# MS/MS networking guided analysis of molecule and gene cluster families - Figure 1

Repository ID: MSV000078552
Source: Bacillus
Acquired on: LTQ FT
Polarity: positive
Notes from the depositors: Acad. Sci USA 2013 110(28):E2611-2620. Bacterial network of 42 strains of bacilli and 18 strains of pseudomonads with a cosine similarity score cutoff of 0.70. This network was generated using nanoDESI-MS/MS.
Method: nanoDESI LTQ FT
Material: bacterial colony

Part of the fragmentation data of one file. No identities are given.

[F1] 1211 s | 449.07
strong (>30%): 403.0071 223.0755 381.1408 431.2565
medium (5-30%): 430.2167 365.1872 432.2328
weak (<5%): 332.2009 162.9687

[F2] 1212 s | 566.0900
strong (>30%): 547.2382 548.2393
medium (5-30%): 403.1168 445.0092 549.3704 437.2933 521.2998 452.2699 535.2555 519.7168 491.1045 404.0848 283.2813 450.4922 522.3867 433.3221 451.2458 445.8596 536.2250 434.3495 223.1363 477.1608 550.3679 402.2644 435.1887 418.2644 405.0464 436.4136

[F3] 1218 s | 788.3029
strong (>30%): 446.1871 770.3361 769.3127
medium (5-30%): 445.1661 771.3734 744.3713 641.2888 727.1492 667.2114 640.2826 659.4902 428.2043 743.3375 527.4203 658.2755 463.2538 597.1983 557.3801 668.2065 405.3600 622.1682 673.3176 728.0078 624.9739 591.1704 712.0219 742.1750 504.5521

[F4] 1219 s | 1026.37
strong (>30%): 1006.9851 1008.0302 1009.5281 1008.6785 982.2229
medium (5-30%): 944.5559 912.9189 911.7185 963.9908 989.4586 684.9889 906.0834 780.9202 522.0400 740.1237 602.2978 762.4347 697.2087 852.5022 996.5233 683.0128 964.8195 854.4020 750.7196 705.0636 813.4535 723.9463 943.4009

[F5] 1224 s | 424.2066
strong (>30%): 408.2148 251.1746 407.2300 250.2114
medium (5-30%): 409.2040 233.2852 232.2289 372.1947 252.2286 390.2111 391.2979

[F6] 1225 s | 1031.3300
strong (>30%): 786.4403 800.4420 707.5034 693.4611 463.3483 1012.5763 917.6080 594.3607 931.6412 958.6508
medium (5-30%): 801.6680 1002.7115 787.4684 714.5852 391.4518 932.6818 481.3920 959.6617 918.6122 1013.6746 728.4983 694.5674 708.3895 804.4569 970.3108 464.4653 679.4767 715.5178

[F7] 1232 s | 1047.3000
strong (>30%): 802.4750 801.5111 709.4705 816.4943 723.4561 708.5048 1028.5658 817.5389 803.4850 933.5419 710.4589 974.6305
medium (5-30%): 1029.6034 947.6505 948.6584 724.4680 932.5594 707.5681 463.4077 464.3458 934.5273 1027.6904 975.6169 595.5167 610.4362 1018.7104 694.4399 946.5868

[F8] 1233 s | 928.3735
strong (>30%): 424.2420 504.3849 585.1771 910.4141 909.1088 911.4633 586.2573 853.0226
medium (5-30%): 851.4188 423.2946 868.3772 882.0497 884.3672 705.0992 763.2611 853.9155 807.3739 897.3948 793.2574 820.6592 689.3186 890.5350 766.5511 425.2880 883.2222 824.7206 880.8650 768.3943

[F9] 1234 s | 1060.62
strong (>30%): 817.4569 724.4297 816.3845 723.4049 831.4489 948.5717
medium (5-30%): 989.6821 1033.6677 1043.5646 709.5765 710.5343 479.2872 818.5219 962.5983 947.7668 830.4811 480.3706 745.6574 963.6827 949.5989 725.3765 611.3760 1044.6340 610.4803 832.5603 989.0790
weak (<5%): 1017.6860 744.8831

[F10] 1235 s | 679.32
strong (>30%): 660.2700 661.2462 662.3232
medium (5-30%): 597.0563 620.2190 642.1194 336.1471 484.2393 507.3876 634.1365 516.4331 549.2565 618.2011 563.4828 558.2830 588.3342 559.1713 500.1098 635.2129 632.3580 548.2450 654.7695 531.2991 494.9994 488.2030 515.5742 564.0859 561.9149

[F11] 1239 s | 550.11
strong (>30%): 531.2919 532.2250 207.0835
medium (5-30%): 533.2462 387.1801 430.2321 489.2812 429.1992 436.3718 208.1105 434.2516 491.3689 548.5334 539.9330 464.8232 421.3884 505.2925 402.3032 419.2686 476.9571 375.1206 513.2897 403.2833 369.2286 504.4951 460.1956 506.2395 490.0360

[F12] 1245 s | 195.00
strong (>30%): 177.1338 178.2166 167.1949 120.1205 150.1564
medium (5-30%): 175.9614 102.0427 166.1581 185.9731 164.8788 136.1347 124.0869 151.0927 183.1462 123.0670 84.0253 148.1807
weak (<5%): 127.0981 152.1431 154.2003 160.2052 125.1429 152.9907

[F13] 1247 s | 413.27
strong (>30%): 394.1571 301.2441 395.2096 352.1199 212.2162 353.1485
medium (5-30%): 292.1009 322.2996 282.1673 351.4197 330.1480 299.1621 241.1985 396.2952 368.3797 350.3264 284.2602 369.1972 291.0195 376.3083 293.1026 306.1061 226.0593 189.0939 403.4250 366.1790 323.2014 377.4097

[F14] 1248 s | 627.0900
strong (>30%): 608.3078 464.1361 609.3202
medium (5-30%): 582.3381 610.2875 465.2731 512.2186 511.2409 497.3263 566.1949 583.3344 447.3144 596.3271 567.3160 383.0729 480.2444 382.2362 437.1963 435.1437 405.2461 423.1856 479.2467 552.0602 284.1685 462.3269 498.3572 513.0062 500.3676

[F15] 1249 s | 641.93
strong (>30%): 623.2236 624.2412 622.5820 597.2980
medium (5-30%): 479.2673 512.4621 625.3311 541.1617 526.1515 579.3693 598.3466 581.2498 468.3456 495.1090 472.2676 528.2950 595.0820 527.1886 521.2490 612.6636 556.8718 596.1357 557.8123 606.4487 544.4431 445.1753 542.3552 415.1231

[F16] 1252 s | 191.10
strong (>30%): 123.0128 174.1184 130.0562
medium (5-30%): 181.1750 155.1436 147.0538 182.0525 175.1369 129.1392 154.1878 149.9772
weak (<5%): 148.0688 116.0932

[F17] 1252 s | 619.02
strong (>30%): 600.2712 601.3408
medium (5-30%): 503.2503 471.2812 556.3328 574.2937 602.3677 582.2745 557.6591 559.2916 450.4899 544.1312 588.3307 508.4076 405.1827 490.1277 472.3967 513.3121 469.1658 502.1955 527.5975 438.3489 427.2063 415.0605 535.0073 489.2596 423.1924 575.2326

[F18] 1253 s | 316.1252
strong (>30%): 180.2010 298.2605
medium (5-30%): 297.1656 299.1865 162.1720
weak (<5%): 306.7015

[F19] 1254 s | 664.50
strong (>30%): 365.1817 501.3448 645.2403 421.2496
medium (5-30%): 646.2595 305.0923 502.4306 647.2274 548.2388 527.2489 543.2354 619.4069 620.4036 347.1402 468.3497 549.4662 483.5251 603.3288 605.4786 544.1953 547.2653 534.1883 535.4658 482.7489 582.6036 604.2900 524.2364
weak (<5%): 435.2235

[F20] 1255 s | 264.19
strong (>30%): 118.1455 245.0757 246.1157
medium (5-30%): 219.2317 247.1530 220.2191 116.1401 217.1106 203.1473 233.1151 144.9629 227.0826 218.2037 183.8437 262.0952 183.0962 205.2271 206.1758 228.1609 195.0999 240.9890 249.2749 177.1859 192.1770
weak (<5%): 237.2398 199.2562 182.1720 248.2776

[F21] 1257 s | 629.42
strong (>30%): 610.2858 611.2270 612.2429 509.2606 569.2197 584.2705
medium (5-30%): 421.2503 513.3081 467.2939 598.3870 425.1833 481.2060 568.4755 508.2314 482.1189 466.3507 437.2851 515.3312 514.3197 497.3017 585.3668 499.3329 399.3431 426.0845 482.9810 496.3004 592.3610 512.4537
